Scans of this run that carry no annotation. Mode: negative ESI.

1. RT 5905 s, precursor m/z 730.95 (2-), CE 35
mz_values <- c(218.95, 255.25, 269.05, 275.12, 281.05, 293.32, 325.24, 331.26, 381.19, 385.59, 388.24, 419.01, 423.28, 447.12, 466.43, 480.49, 514.63, 530.99, 670.26, 672.04, 673.58, 684.21, 686.21, 698.98, 712.40, 713.69, 714.93, 715.92)
intensity_values <- c(15, 55, 31, 11, 18, 44, 98, 13, 29, 11, 14, 38, 16, 17, 11, 19, 21, 32, 11, 11, 16, 18, 21, 24, 74, 100, 20, 19)

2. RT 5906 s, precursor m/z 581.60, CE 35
mz_values <- c(249.23, 281.00, 331.06, 339.51, 381.15, 386.66, 393.19, 453.41, 483.47, 485.70, 493.45, 495.68, 513.04, 518.85, 519.64, 521.58, 523.38, 535.32, 536.49, 537.51, 538.48, 543.42, 545.38, 546.50, 554.34, 563.52, 564.81, 581.42)
intensity_values <- c(4, 11, 10, 9, 4, 6, 4, 7, 4, 5, 8, 5, 5, 6, 14, 18, 12, 31, 7, 38, 9, 6, 13, 8, 5, 100, 9, 9)

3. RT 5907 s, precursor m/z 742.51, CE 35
mz_values <- c(412.24, 505.08, 697.59, 698.63, 723.39, 724.18, 724.80)
intensity_values <- c(100, 2, 2, 4, 3, 4, 9)

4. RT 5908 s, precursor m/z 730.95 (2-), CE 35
mz_values <- c(269.03, 275.38, 279.19, 281.07, 293.36, 325.31, 331.15, 354.60, 369.18, 381.06, 431.12, 432.16, 458.36, 481.01, 531.07, 567.43, 652.24, 669.87, 671.48, 676.90, 684.05, 686.89, 687.89, 711.04, 712.61, 713.63, 714.54, 731.31)
intensity_values <- c(24, 16, 26, 69, 80, 90, 19, 12, 13, 27, 24, 16, 19, 51, 22, 13, 14, 12, 12, 13, 20, 18, 41, 28, 100, 84, 28, 19)

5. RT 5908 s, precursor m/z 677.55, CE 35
mz_values <- c(253.26, 315.41, 397.52, 447.40, 479.65, 499.44, 505.15, 506.03, 523.43, 529.65, 579.33, 581.46, 591.48, 593.73, 603.25, 608.40, 612.99, 615.70, 617.32, 619.39, 630.96, 631.59, 633.57, 634.57, 641.29, 657.01, 658.04, 659.61)
intensity_values <- c(5, 4, 6, 4, 6, 5, 4, 6, 6, 7, 10, 10, 14, 5, 4, 8, 10, 34, 7, 22, 10, 4, 36, 10, 14, 5, 5, 100)

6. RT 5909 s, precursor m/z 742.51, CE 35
mz_values <- c(394.19, 412.25, 696.14, 697.51, 698.54, 723.20, 724.47)
intensity_values <- c(3, 100, 3, 5, 6, 4, 13)

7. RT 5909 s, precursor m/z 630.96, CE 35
mz_values <- c(177.95, 280.96, 331.09, 352.07, 360.29, 385.59, 421.49, 431.21, 461.14, 481.26, 516.42, 538.39, 542.62, 546.76, 553.74, 559.25, 562.28, 565.21, 569.50, 571.58, 584.38, 586.40, 587.52, 588.40, 594.06, 611.15, 612.44, 613.30)
intensity_values <- c(11, 25, 14, 11, 13, 9, 15, 18, 11, 10, 12, 16, 10, 9, 13, 24, 20, 13, 12, 11, 29, 26, 22, 13, 13, 16, 95, 100)

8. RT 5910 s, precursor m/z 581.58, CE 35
mz_values <- c(225.24, 277.33, 281.06, 330.96, 381.21, 451.29, 465.44, 491.35, 493.23, 497.11, 505.77, 507.65, 517.26, 519.56, 520.46, 521.56, 523.49, 535.61, 536.40, 537.42, 538.17, 545.33, 546.12, 547.50, 560.76, 563.41, 564.31, 581.43)
intensity_values <- c(4, 4, 4, 5, 7, 4, 7, 4, 4, 4, 6, 7, 5, 18, 4, 20, 19, 11, 5, 36, 5, 10, 4, 13, 7, 100, 6, 6)

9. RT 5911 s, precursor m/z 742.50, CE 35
mz_values <- c(412.40, 505.26, 697.59, 698.52, 723.53, 724.59)
intensity_values <- c(100, 3, 7, 9, 2, 13)

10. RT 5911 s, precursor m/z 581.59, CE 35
mz_values <- c(281.03, 325.43, 330.98, 353.28, 380.86, 411.44, 454.92, 483.25, 493.40, 497.56, 513.26, 517.72, 519.56, 521.23, 521.85, 523.33, 533.93, 535.38, 537.00, 537.90, 538.82, 541.24, 543.21, 545.53, 547.52, 563.19, 563.99, 581.44)
intensity_values <- c(11, 8, 9, 8, 10, 10, 7, 13, 10, 12, 7, 7, 18, 35, 11, 26, 9, 26, 36, 44, 11, 10, 7, 7, 8, 100, 71, 9)

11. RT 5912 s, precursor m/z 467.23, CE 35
mz_values <- c(405.52, 423.50, 431.42, 449.26, 450.23, 451.33)
intensity_values <- c(4, 4, 2, 100, 21, 3)

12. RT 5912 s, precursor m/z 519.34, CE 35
mz_values <- c(223.00, 265.24, 266.08, 389.59, 459.23, 463.41, 473.29, 475.38, 476.29, 477.32, 491.38, 501.36, 502.38, 503.46, 504.52)
intensity_values <- c(4, 10, 2, 2, 2, 6, 6, 35, 18, 4, 3, 100, 38, 49, 15)

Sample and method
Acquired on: LTQ-FT (Thermo Fisher Scientific)
This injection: a blank or control run
Data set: LC-MS analysis of parsley
